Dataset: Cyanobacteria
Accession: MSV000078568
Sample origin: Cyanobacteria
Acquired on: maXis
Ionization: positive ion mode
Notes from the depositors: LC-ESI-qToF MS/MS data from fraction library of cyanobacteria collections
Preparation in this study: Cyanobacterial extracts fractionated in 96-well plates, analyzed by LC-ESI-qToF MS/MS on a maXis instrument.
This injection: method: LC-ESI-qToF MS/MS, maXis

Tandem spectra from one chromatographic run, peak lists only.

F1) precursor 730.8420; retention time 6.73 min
mz 246.1114 intens 2 / mz 250.1413 intens 4 / mz 262.1417 intens 2 / mz 268.0944 intens 3 / mz 286.1071 intens 4 / mz 331.2027 intens 2 / mz 345.2133 intens 5 / mz 363.2238 intens 2 / mz 395.1933 intens 2 / mz 399.1872 intens 2 / mz 511.2805 intens 6 / mz 608.3334 intens 100 / mz 609.3343 intens 9 / mz 621.3663 intens 2 / mz 622.3489 intens 3 / mz 713.4521 intens 14 / mz 714.4496 intens 7 / mz 715.4595 intens 3

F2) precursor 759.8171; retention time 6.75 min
mz 268.0928 intens 8 / mz 274.1405 intens 12 / mz 276.1502 intens 3 / mz 286.1010 intens 6 / mz 369.2159 intens 8 / mz 370.2126 intens 3 / mz 389.2623 intens 6 / mz 395.1917 intens 4 / mz 465.7062 intens 3 / mz 535.2823 intens 11 / mz 632.2606 intens 4 / mz 632.3294 intens 100 / mz 633.3328 intens 33 / mz 634.3452 intens 7 / mz 635.3321 intens 5 / mz 645.3597 intens 6 / mz 646.3597 intens 7 / mz 650.3145 intens 3

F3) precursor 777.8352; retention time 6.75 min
mz 389.2327 intens 20 / mz 520.2841 intens 20 / mz 537.2908 intens 25 / mz 540.2313 intens 18 / mz 545.3009 intens 17 / mz 588.3374 intens 21 / mz 632.3254 intens 28 / mz 634.3323 intens 21 / mz 648.3240 intens 28 / mz 650.3400 intens 100 / mz 651.3471 intens 70 / mz 652.3451 intens 25 / mz 747.4128 intens 28 / mz 747.4472 intens 20 / mz 748.4456 intens 21 / mz 773.4550 intens 19 / mz 774.4474 intens 40 / mz 775.4250 intens 69

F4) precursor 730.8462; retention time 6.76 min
mz 246.1123 intens 2 / mz 250.1407 intens 4 / mz 268.0927 intens 7 / mz 286.1043 intens 3 / mz 345.2109 intens 4 / mz 359.1937 intens 3 / mz 363.2215 intens 3 / mz 373.2117 intens 2 / mz 511.2780 intens 6 / mz 524.2372 intens 2 / mz 608.3307 intens 100 / mz 609.3344 intens 12 / mz 621.3620 intens 5 / mz 622.3417 intens 6 / mz 713.4500 intens 19 / mz 714.4502 intens 8 / mz 715.4577 intens 3 / mz 727.4586 intens 4

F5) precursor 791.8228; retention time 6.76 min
mz 135.0280 intens 48 / mz 201.0615 intens 43 / mz 245.1296 intens 100 / mz 247.0992 intens 45 / mz 284.0852 intens 55 / mz 343.2040 intens 42 / mz 387.2177 intens 50 / mz 441.2635 intens 46 / mz 484.2663 intens 45 / mz 542.2995 intens 41 / mz 560.2775 intens 52 / mz 560.3174 intens 49 / mz 574.3065 intens 50 / mz 616.3380 intens 80 / mz 646.3041 intens 52 / mz 717.3550 intens 47 / mz 735.4371 intens 50 / mz 745.3874 intens 55

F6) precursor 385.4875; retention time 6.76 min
mz 121.0629 intens 32 / mz 162.1358 intens 36 / mz 183.1040 intens 33 / mz 210.1388 intens 30 / mz 227.0562 intens 31 / mz 227.1258 intens 100 / mz 233.1010 intens 34 / mz 237.1157 intens 31 / mz 252.0433 intens 37 / mz 260.1207 intens 32 / mz 267.1046 intens 31 / mz 274.9690 intens 34 / mz 305.2551 intens 33 / mz 326.2960 intens 36 / mz 327.0748 intens 32 / mz 359.1946 intens 31 / mz 373.2168 intens 33 / mz 383.1956 intens 51

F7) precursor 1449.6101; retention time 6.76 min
mz 276.2142 intens 10 / mz 279.1983 intens 8 / mz 395.2181 intens 8 / mz 536.2515 intens 8 / mz 713.4473 intens 7 / mz 714.4316 intens 11 / mz 725.4463 intens 16 / mz 735.4326 intens 100 / mz 736.4380 intens 66 / mz 737.4334 intens 23 / mz 738.4241 intens 7 / mz 742.5172 intens 9 / mz 747.4308 intens 14 / mz 762.8334 intens 7 / mz 774.3008 intens 8 / mz 1037.4784 intens 8 / mz 1381.7028 intens 7 / mz 1447.8501 intens 7

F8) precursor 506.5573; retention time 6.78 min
mz 144.0757 intens 88 / mz 174.0933 intens 80 / mz 193.1407 intens 100 / mz 226.9540 intens 86 / mz 281.1762 intens 73 / mz 299.2018 intens 69 / mz 330.1453 intens 70 / mz 376.2012 intens 77 / mz 379.1902 intens 70 / mz 382.7007 intens 81 / mz 397.2493 intens 80 / mz 418.2476 intens 86 / mz 419.6893 intens 97 / mz 422.8705 intens 69 / mz 484.1850 intens 77 / mz 485.3458 intens 69 / mz 503.2895 intens 100 / mz 504.7969 intens 75

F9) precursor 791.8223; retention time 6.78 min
mz 192.1430 intens 27 / mz 235.1475 intens 25 / mz 253.1435 intens 25 / mz 298.2046 intens 24 / mz 323.1711 intens 43 / mz 342.2037 intens 39 / mz 384.1616 intens 24 / mz 484.2757 intens 30 / mz 507.2854 intens 26 / mz 616.3316 intens 100 / mz 617.3387 intens 27 / mz 632.3304 intens 52 / mz 660.3599 intens 25 / mz 717.3290 intens 50 / mz 745.3672 intens 34 / mz 773.4072 intens 51 / mz 774.4155 intens 40 / mz 789.4445 intens 54

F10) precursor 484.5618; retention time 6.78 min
mz 123.0766 intens 9 / mz 189.1650 intens 11 / mz 192.1409 intens 11 / mz 193.1184 intens 20 / mz 209.1275 intens 10 / mz 214.1056 intens 9 / mz 247.1270 intens 17 / mz 248.1241 intens 9 / mz 313.1756 intens 10 / mz 382.7045 intens 17 / mz 395.2216 intens 10 / mz 434.2858 intens 9 / mz 449.1362 intens 9 / mz 452.2895 intens 100 / mz 453.2931 intens 29 / mz 454.2846 intens 18 / mz 455.2877 intens 12 / mz 481.2570 intens 18

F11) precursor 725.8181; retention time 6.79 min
mz 208.1674 intens 23 / mz 218.1162 intens 47 / mz 228.1000 intens 49 / mz 246.1124 intens 44 / mz 254.1712 intens 18 / mz 262.1422 intens 47 / mz 331.1999 intens 100 / mz 332.2030 intens 16 / mz 359.1942 intens 53 / mz 360.1970 intens 30 / mz 472.2779 intens 33 / mz 486.2949 intens 17 / mz 490.2879 intens 84 / mz 491.2895 intens 17 / mz 504.3080 intens 30 / mz 612.3634 intens 15 / mz 697.4479 intens 15 / mz 713.4485 intens 49

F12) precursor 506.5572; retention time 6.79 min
mz 117.0707 intens 85 / mz 226.0917 intens 66 / mz 313.1230 intens 79 / mz 317.1671 intens 62 / mz 331.1853 intens 69 / mz 353.1229 intens 69 / mz 355.3247 intens 65 / mz 382.2041 intens 100 / mz 391.1858 intens 66 / mz 423.8164 intens 70 / mz 437.1206 intens 63 / mz 469.0438 intens 76 / mz 470.3299 intens 75 / mz 471.3286 intens 70 / mz 477.2884 intens 69 / mz 482.7897 intens 65 / mz 503.3276 intens 62 / mz 504.2849 intens 99

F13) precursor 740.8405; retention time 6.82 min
mz 228.0988 intens 8 / mz 246.1105 intens 12 / mz 248.1261 intens 10 / mz 262.1429 intens 9 / mz 331.1978 intens 15 / mz 359.1956 intens 10 / mz 375.2475 intens 7 / mz 515.3176 intens 9 / mz 609.3339 intens 9 / mz 610.3357 intens 20 / mz 612.3609 intens 48 / mz 613.3659 intens 17 / mz 725.4477 intens 80 / mz 726.4526 intens 28 / mz 727.4531 intens 11 / mz 736.4329 intens 23 / mz 737.4408 intens 100 / mz 738.4472 intens 33

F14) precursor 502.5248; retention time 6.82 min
mz 110.1014 intens 31 / mz 141.0233 intens 31 / mz 185.1287 intens 28 / mz 212.1133 intens 33 / mz 316.7987 intens 28 / mz 404.2076 intens 31 / mz 414.2974 intens 44 / mz 423.3046 intens 38 / mz 434.2634 intens 41 / mz 439.0070 intens 32 / mz 445.2783 intens 35 / mz 450.2776 intens 46 / mz 452.2738 intens 44 / mz 464.2928 intens 52 / mz 469.2944 intens 78 / mz 482.3014 intens 36 / mz 499.2116 intens 30 / mz 500.2966 intens 100

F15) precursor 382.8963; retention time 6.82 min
mz 105.9431 intens 12 / mz 120.0800 intens 9 / mz 121.0678 intens 8 / mz 135.0786 intens 10 / mz 142.1834 intens 8 / mz 211.1378 intens 9 / mz 227.1275 intens 100 / mz 228.1325 intens 14 / mz 243.0127 intens 11 / mz 312.2610 intens 8 / mz 314.2823 intens 9 / mz 325.3297 intens 10 / mz 341.8925 intens 8 / mz 364.2613 intens 8 / mz 367.2852 intens 10 / mz 380.3109 intens 8 / mz 380.3458 intens 8 / mz 381.2061 intens 9

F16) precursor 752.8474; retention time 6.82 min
mz 224.1584 intens 7 / mz 228.0989 intens 6 / mz 246.1104 intens 7 / mz 277.1649 intens 5 / mz 389.2627 intens 17 / mz 390.2716 intens 16 / mz 391.2902 intens 6 / mz 401.2011 intens 5 / mz 539.2972 intens 6 / mz 622.3391 intens 14 / mz 635.3497 intens 26 / mz 636.3521 intens 29 / mz 637.3501 intens 12 / mz 638.3565 intens 6 / mz 737.4473 intens 5 / mz 748.4338 intens 32 / mz 749.4348 intens 100 / mz 750.4375 intens 37

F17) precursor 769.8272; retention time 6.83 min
mz 195.1481 intens 9 / mz 274.1331 intens 11 / mz 288.1632 intens 8 / mz 311.2577 intens 7 / mz 389.2682 intens 10 / mz 395.1942 intens 10 / mz 405.2296 intens 8 / mz 539.2527 intens 10 / mz 547.2822 intens 7 / mz 632.3062 intens 7 / mz 632.3431 intens 9 / mz 646.3467 intens 100 / mz 647.3470 intens 43 / mz 648.3353 intens 11 / mz 725.4579 intens 9 / mz 735.4242 intens 9 / mz 751.4615 intens 9 / mz 752.4638 intens 10

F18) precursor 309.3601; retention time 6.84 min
mz 134.0401 intens 36 / mz 149.0325 intens 39 / mz 165.0903 intens 43 / mz 166.1683 intens 32 / mz 200.8554 intens 44 / mz 201.1290 intens 39 / mz 221.1497 intens 100 / mz 222.9642 intens 31 / mz 238.1245 intens 35 / mz 239.1634 intens 31 / mz 243.2080 intens 40 / mz 247.0864 intens 44 / mz 267.7453 intens 34 / mz 275.1964 intens 44 / mz 291.2741 intens 42 / mz 295.1614 intens 39 / mz 307.2647 intens 65 / mz 307.6651 intens 33

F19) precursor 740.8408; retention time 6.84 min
mz 228.1006 intens 16 / mz 246.1094 intens 6 / mz 248.1227 intens 6 / mz 274.1389 intens 7 / mz 275.1425 intens 7 / mz 331.1967 intens 7 / mz 389.2666 intens 6 / mz 515.3057 intens 10 / mz 610.3358 intens 10 / mz 611.3311 intens 6 / mz 612.3618 intens 100 / mz 613.3658 intens 36 / mz 626.3811 intens 13 / mz 725.4484 intens 28 / mz 726.4471 intens 13 / mz 736.4298 intens 11 / mz 737.4400 intens 32 / mz 738.4510 intens 12

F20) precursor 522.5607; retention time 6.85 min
mz 133.0603 intens 44 / mz 137.1306 intens 30 / mz 147.1198 intens 32 / mz 150.0909 intens 46 / mz 192.1872 intens 34 / mz 223.0325 intens 35 / mz 239.0126 intens 31 / mz 308.7549 intens 30 / mz 343.1959 intens 32 / mz 376.2034 intens 66 / mz 382.1989 intens 69 / mz 382.2610 intens 29 / mz 382.7031 intens 59 / mz 383.1664 intens 31 / mz 385.2036 intens 30 / mz 454.2910 intens 36 / mz 486.3199 intens 100 / mz 488.3289 intens 71

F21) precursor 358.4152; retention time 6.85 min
mz 103.0529 intens 5 / mz 105.0662 intens 15 / mz 106.0741 intens 5 / mz 122.0958 intens 10 / mz 130.0620 intens 6 / mz 148.0721 intens 9 / mz 190.1268 intens 5 / mz 199.1783 intens 5 / mz 204.1358 intens 5 / mz 218.1557 intens 8 / mz 223.9606 intens 5 / mz 234.1377 intens 5 / mz 284.3311 intens 5 / mz 321.2390 intens 26 / mz 322.2526 intens 5 / mz 328.2636 intens 100 / mz 329.2680 intens 20 / mz 330.2749 intens 5

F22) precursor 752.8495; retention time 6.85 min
mz 228.1018 intens 8 / mz 262.1411 intens 6 / mz 331.1964 intens 6 / mz 345.2166 intens 6 / mz 373.2120 intens 5 / mz 389.2651 intens 41 / mz 390.2665 intens 19 / mz 391.2673 intens 6 / mz 620.3312 intens 5 / mz 621.3317 intens 12 / mz 622.3355 intens 14 / mz 632.3373 intens 6 / mz 635.3553 intens 12 / mz 636.3527 intens 24 / mz 737.4494 intens 7 / mz 748.4334 intens 31 / mz 749.4364 intens 100 / mz 750.4366 intens 34

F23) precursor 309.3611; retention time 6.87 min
mz 109.0973 intens 43 / mz 111.0397 intens 43 / mz 175.9542 intens 31 / mz 176.9665 intens 31 / mz 221.1511 intens 100 / mz 247.0925 intens 57 / mz 251.1781 intens 32 / mz 264.2341 intens 36 / mz 270.1302 intens 37 / mz 272.8874 intens 45 / mz 289.0810 intens 39 / mz 291.8854 intens 37 / mz 293.2535 intens 32 / mz 299.2050 intens 37 / mz 306.7337 intens 31 / mz 307.1765 intens 58 / mz 307.2211 intens 45 / mz 307.2532 intens 41

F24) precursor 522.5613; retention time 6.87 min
mz 123.0986 intens 100 / mz 145.0995 intens 57 / mz 180.1010 intens 87 / mz 189.0336 intens 53 / mz 234.1893 intens 52 / mz 343.2251 intens 56 / mz 378.2180 intens 53 / mz 378.7174 intens 60 / mz 382.2019 intens 60 / mz 395.2134 intens 58 / mz 396.1927 intens 52 / mz 408.6795 intens 54 / mz 411.1690 intens 51 / mz 482.3826 intens 59 / mz 488.3399 intens 74 / mz 502.2741 intens 50 / mz 520.2595 intens 61 / mz 520.4107 intens 65

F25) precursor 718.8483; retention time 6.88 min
mz 198.1491 intens 58 / mz 206.1533 intens 40 / mz 208.1317 intens 100 / mz 224.1676 intens 83 / mz 226.1444 intens 80 / mz 234.1439 intens 35 / mz 242.1743 intens 97 / mz 243.1730 intens 44 / mz 252.1560 intens 57 / mz 260.1860 intens 37 / mz 311.2316 intens 92 / mz 349.2968 intens 42 / mz 353.2486 intens 38 / mz 365.2464 intens 41 / mz 484.3426 intens 38 / mz 493.3253 intens 48 / mz 714.4744 intens 36 / mz 715.4580 intens 38

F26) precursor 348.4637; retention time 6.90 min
mz 111.1138 intens 32 / mz 177.0349 intens 36 / mz 179.8735 intens 23 / mz 188.1015 intens 26 / mz 202.0692 intens 25 / mz 279.2338 intens 27 / mz 282.8996 intens 27 / mz 309.2041 intens 100 / mz 310.1993 intens 30

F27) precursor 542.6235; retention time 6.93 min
mz 136.0766 intens 17 / mz 181.0438 intens 15 / mz 226.9529 intens 14 / mz 231.1051 intens 17 / mz 236.1319 intens 14 / mz 284.1520 intens 16 / mz 317.2221 intens 16 / mz 331.1784 intens 14 / mz 346.2372 intens 100 / mz 346.9974 intens 15 / mz 347.2357 intens 46 / mz 389.2696 intens 17 / mz 410.3044 intens 21 / mz 454.2963 intens 59 / mz 455.2935 intens 37 / mz 468.2630 intens 15 / mz 479.0086 intens 14 / mz 540.4862 intens 19

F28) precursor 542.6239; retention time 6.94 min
mz 156.0794 intens 5 / mz 174.0953 intens 5 / mz 176.1041 intens 5 / mz 178.0554 intens 5 / mz 242.9931 intens 5 / mz 346.2346 intens 100 / mz 346.9608 intens 4 / mz 347.2378 intens 31 / mz 348.2415 intens 9 / mz 436.2777 intens 15 / mz 451.7527 intens 5 / mz 454.2912 intens 30 / mz 455.2907 intens 4 / mz 477.2733 intens 4 / mz 480.4778 intens 4 / mz 498.1298 intens 4 / mz 507.9874 intens 4 / mz 540.2212 intens 5

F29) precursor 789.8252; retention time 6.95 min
mz 83.9847 intens 30 / mz 124.0581 intens 31 / mz 161.0929 intens 28 / mz 191.1865 intens 27 / mz 249.1822 intens 27 / mz 250.1473 intens 28 / mz 259.0776 intens 37 / mz 265.1627 intens 29 / mz 299.1284 intens 30 / mz 330.1441 intens 35 / mz 345.0695 intens 32 / mz 454.2925 intens 70 / mz 455.2963 intens 39 / mz 544.2864 intens 34 / mz 662.3305 intens 100 / mz 663.3305 intens 54 / mz 664.3081 intens 34 / mz 665.3506 intens 35

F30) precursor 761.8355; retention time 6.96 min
mz 268.0958 intens 6 / mz 274.1382 intens 4 / mz 389.2658 intens 65 / mz 390.2670 intens 18 / mz 394.2908 intens 48 / mz 395.2947 intens 11 / mz 524.2330 intens 5 / mz 535.2753 intens 5 / mz 536.2748 intens 4 / mz 537.2889 intens 7 / mz 538.3022 intens 4 / mz 632.3307 intens 38 / mz 633.3359 intens 22 / mz 634.3462 intens 90 / mz 635.3480 intens 34 / mz 636.3484 intens 11 / mz 647.3745 intens 6 / mz 759.4308 intens 100
